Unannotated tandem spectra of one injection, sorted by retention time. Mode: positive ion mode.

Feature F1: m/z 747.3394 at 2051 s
mz,intensity
747.339,100
688.320,12
687.315,6
656.290,6
509.231,5
490.008,6
466.209,8
462.180,6
416.342,6
403.762,4
400.085,5
397.211,9
352.136,6
351.134,19
323.138,11
305.128,11
266.141,19
239.149,5
238.144,24
115.039,7
72.884,4
62.940,4

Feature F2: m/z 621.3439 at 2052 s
mz,intensity
621.344,18
461.328,2
456.353,2
398.213,9
397.212,33
395.197,3
381.181,4
273.770,2
238.088,2
226.142,22
225.138,100
184.095,3
183.092,26
182.084,5
166.065,12
88.950,2

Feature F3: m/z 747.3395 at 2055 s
mz,intensity
747.337,100
688.321,14
687.310,11
434.189,9
397.212,35
352.135,24
351.133,92
324.142,13
323.138,70
305.128,11
304.029,6
280.730,7
266.140,12
238.144,27
219.157,7
199.086,9
122.096,7

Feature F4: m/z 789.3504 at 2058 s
mz,intensity
789.352,7
384.200,5
383.196,14
379.156,2
378.152,28
377.149,100
362.122,8
361.118,17

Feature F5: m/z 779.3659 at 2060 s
mz,intensity
779.370,13
748.333,4
747.340,12
703.348,4
531.249,3
477.200,4
417.178,4
414.306,2
398.216,3
397.212,16
383.193,11
300.142,4
299.139,31
281.982,2
267.150,2
230.100,15
229.097,100
201.103,4
199.087,3
151.023,2

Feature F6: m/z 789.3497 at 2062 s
mz,intensity
789.349,6
384.199,4
383.196,15
379.156,2
378.152,25
377.149,100
367.164,2
362.123,7
361.118,15

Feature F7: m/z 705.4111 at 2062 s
mz,intensity
705.410,100
688.410,2
621.463,2
471.529,2
468.264,4
467.253,16
420.205,3
397.212,7
385.141,2
382.191,3
381.180,10
367.164,5
350.157,4
349.155,11
341.152,2
335.140,3
331.143,4
309.123,2
297.162,2
279.150,2
267.150,3
238.111,3
237.885,2
227.119,5
209.885,2
129.825,2
126.903,2
51.950,1

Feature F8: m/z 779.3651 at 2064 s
mz,intensity
779.365,12
748.339,6
747.337,10
703.349,4
575.766,2
531.250,3
477.202,2
449.204,3
447.200,2
417.177,3
398.214,7
397.212,25
384.199,7
383.196,18
381.183,3
381.142,4
322.126,2
321.123,5
307.141,3
300.142,7
299.139,26
291.111,3
278.107,2
230.100,15
229.097,100
213.103,3
201.102,3
174.092,4

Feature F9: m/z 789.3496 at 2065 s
mz,intensity
789.349,6
384.200,3
383.196,16
379.156,2
378.152,26
377.149,100
362.123,7
361.118,16

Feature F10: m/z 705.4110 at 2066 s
mz,intensity
705.410,100
467.253,21
404.311,8
397.211,12
381.180,13
349.151,10
348.772,6
267.151,7
240.842,6
167.813,6
152.965,8
59.944,5

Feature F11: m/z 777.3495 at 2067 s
mz,intensity
777.351,26
747.336,11
703.347,5
477.200,6
449.208,6
432.164,4
417.179,7
398.216,5
397.212,54
383.196,10
382.147,8
381.180,6
381.142,38
351.128,4
350.124,7
322.125,8
321.123,43
307.107,4
299.139,31
294.137,5
292.118,6
291.112,15
279.110,5
278.104,9
238.144,6
229.097,100
215.978,4
213.101,5

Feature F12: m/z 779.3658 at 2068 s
mz,intensity
779.361,13
777.344,5
748.336,6
747.341,10
703.339,3
531.243,3
417.176,4
398.215,4
397.212,13
383.197,5
382.148,4
381.184,3
381.143,5
322.125,4
321.121,7
307.142,3
300.141,3
299.138,27
291.112,5
238.143,2
230.100,13
229.097,100
201.103,4
174.091,3

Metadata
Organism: Mitragyna speciosa
Mass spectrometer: Q Exactive Plus
Method: positive mode, Q Exactive Plus
Strain: red vein
Material: leaf
Dataset: Mitragyna speciosa alkaloid fraction from MeOH crude extract
